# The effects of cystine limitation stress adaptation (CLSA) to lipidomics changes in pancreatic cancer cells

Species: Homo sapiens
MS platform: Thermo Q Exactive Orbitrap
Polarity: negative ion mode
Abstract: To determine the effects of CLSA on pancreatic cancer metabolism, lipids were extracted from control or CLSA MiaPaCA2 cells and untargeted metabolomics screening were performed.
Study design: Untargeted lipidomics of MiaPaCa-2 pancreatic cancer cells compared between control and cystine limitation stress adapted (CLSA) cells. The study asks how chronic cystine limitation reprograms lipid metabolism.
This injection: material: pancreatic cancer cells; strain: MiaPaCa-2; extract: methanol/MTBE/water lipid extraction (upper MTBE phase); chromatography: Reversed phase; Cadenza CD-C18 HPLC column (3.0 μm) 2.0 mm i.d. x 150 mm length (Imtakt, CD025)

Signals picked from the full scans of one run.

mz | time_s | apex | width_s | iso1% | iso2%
375.203 | 1562 | 5.0e4 | 25 | - | -
415.161 | 1562 | 4.9e4 | 25 | - | -
812.659 | 1565 | 4.2e5 | 17 | 62 | -
804.582 | 1565 | 3.7e5 | 17 | 46 | -
784.628 | 1565 | 2.7e5 | 17 | 57 | -
223.020 | 1565 | 1.2e5 | 199 | - | -
988.779 | 1565 | 1.2e5 | 17 | - | -
744.558 | 1565 | 1.1e5 | 20 | - | -
241.072 | 1565 | 8.8e4 | 29 | - | -
445.209 | 1565 | 8.7e4 | 77 | - | -
744.957 | 1565 | 7.9e4 | 41 | - | -
387.203 | 1565 | 7.5e4 | 38 | - | -
185.119 | 1565 | 7.3e4 | 41 | - | -
257.006 | 1565 | 7.2e4 | 28 | - | -
407.157 | 1565 | 7.1e4 | 25 | - | -
326.989 | 1565 | 6.5e4 | 32 | - | -
297.959 | 1565 | 6.4e4 | 22 | - | -
371.015 | 1565 | 6.2e4 | 77 | - | -
285.098 | 1565 | 6.1e4 | 25 | - | -
459.149 | 1565 | 6.0e4 | 25 | - | -
265.951 | 1565 | 5.9e4 | 31 | - | -
225.114 | 1565 | 5.8e4 | 50 | - | -
199.135 | 1565 | 5.6e4 | 13 | - | -
346.159 | 1565 | 5.6e4 | 29 | - | -
259.155 | 1565 | 5.5e4 | 51 | - | -
331.177 | 1565 | 5.5e4 | 20 | - | -
288.992 | 1565 | 5.2e4 | 29 | - | -
365.146 | 1565 | 5.0e4 | 16 | - | -
445.172 | 1565 | 4.9e4 | 22 | - | -
387.152 | 1565 | 4.8e4 | 25 | - | -
281.026 | 1565 | 4.8e4 | 25 | - | -
742.542 | 1569 | 1.1e5 | 25 | - | -
802.566 | 1569 | 1.0e5 | 19 | - | -
151.089 | 1569 | 8.4e4 | 29 | - | -
385.011 | 1569 | 7.1e4 | 20 | - | -
694.961 | 1569 | 6.7e4 | 22 | - | -
205.072 | 1569 | 6.4e4 | 23 | - | -
165.020 | 1569 | 6.4e4 | 29 | - | -
489.235 | 1569 | 5.9e4 | 63 | - | -
242.177 | 1569 | 5.8e4 | 41 | - | -
533.260 | 1569 | 5.4e4 | 25 | - | -
459.224 | 1569 | 5.3e4 | 25 | - | -
189.932 | 1569 | 5.0e4 | 31 | - | -
247.119 | 1569 | 4.9e4 | 22 | - | -
186.086 | 1569 | 4.9e4 | 31 | - | -
241.181 | 1569 | 4.8e4 | 23 | - | -
158.083 | 1572 | 1.1e5 | 263 | - | -
264.992 | 1572 | 9.3e4 | 31 | - | -
243.160 | 1572 | 8.7e4 | 29 | - | -
519.245 | 1572 | 7.2e4 | 25 | - | -
211.135 | 1572 | 7.1e4 | 43 | - | -
962.768 | 1572 | 7.0e4 | 16 | - | -
401.042 | 1572 | 6.4e4 | 79 | - | -
321.156 | 1572 | 6.1e4 | 25 | - | -
473.005 | 1572 | 5.8e4 | 16 | - | -
227.054 | 1572 | 5.5e4 | 25 | - | -
269.140 | 1572 | 5.3e4 | 31 | - | -
710.631 | 1575 | 4.6e5 | 19 | - | -
239.129 | 1575 | 1.3e5 | 123 | - | -
968.737 | 1575 | 1.3e5 | 12 | 43 | -
985.699 | 1575 | 1.0e5 | 16 | - | -
178.979 | 1575 | 9.7e4 | 53 | - | -
389.146 | 1575 | 9.3e4 | 29 | - | -
242.944 | 1575 | 8.7e4 | 25 | - | -
519.026 | 1575 | 8.2e4 | 19 | - | -
393.177 | 1575 | 8.2e4 | 25 | - | -
417.214 | 1575 | 7.7e4 | 22 | - | -
431.229 | 1575 | 7.4e4 | 57 | - | -
420.196 | 1575 | 7.3e4 | 25 | - | -
301.093 | 1575 | 6.6e4 | 22 | - | -
551.033 | 1575 | 6.2e4 | 25 | - | -
938.697 | 1579 | 2.8e5 | 19 | - | -
577.594 | 1579 | 1.2e5 | 22 | - | -
203.034 | 1579 | 8.2e4 | 85 | - | -
230.029 | 1579 | 6.7e4 | 31 | - | -
212.980 | 1579 | 6.2e4 | 31 | - | -
159.008 | 1579 | 6.1e4 | 41 | - | -
533.042 | 1579 | 6.0e4 | 38 | - | -
192.990 | 1579 | 5.8e4 | 22 | - | -
191.014 | 1579 | 5.4e4 | 85 | - | -
449.023 | 1579 | 5.2e4 | 25 | - | -
682.640 | 1581 | 4.3e5 | 9 | - | -
305.023 | 1581 | 1.8e5 | 134 | - | -
455.014 | 1581 | 8.6e4 | 31 | - | -
213.000 | 1581 | 6.4e4 | 43 | - | -
503.250 | 1581 | 6.1e4 | 43 | - | -
888.711 | 1584 | 2.3e5 | 13 | - | -
423.008 | 1584 | 1.1e5 | 107 | - | -
830.617 | 1588 | 2.5e5 | 7 | - | -
760.627 | 1588 | 1.3e5 | 18 | - | -
894.950 | 1588 | 1.3e5 | 182 | - | -
433.012 | 1588 | 6.7e4 | 78 | - | -
794.694 | 1589 | 5.0e5 | 10 | 47 | -
954.761 | 1589 | 3.0e5 | 10 | - | -
808.618 | 1589 | 2.5e5 | 10 | - | -
402.007 | 1589 | 8.5e4 | 355 | - | -
260.122 | 1589 | 6.8e4 | 59 | - | -
174.957 | 1592 | 3.8e5 | 91 | - | -
373.011 | 1592 | 2.0e5 | 321 | - | -
692.661 | 1592 | 2.0e5 | 18 | - | -
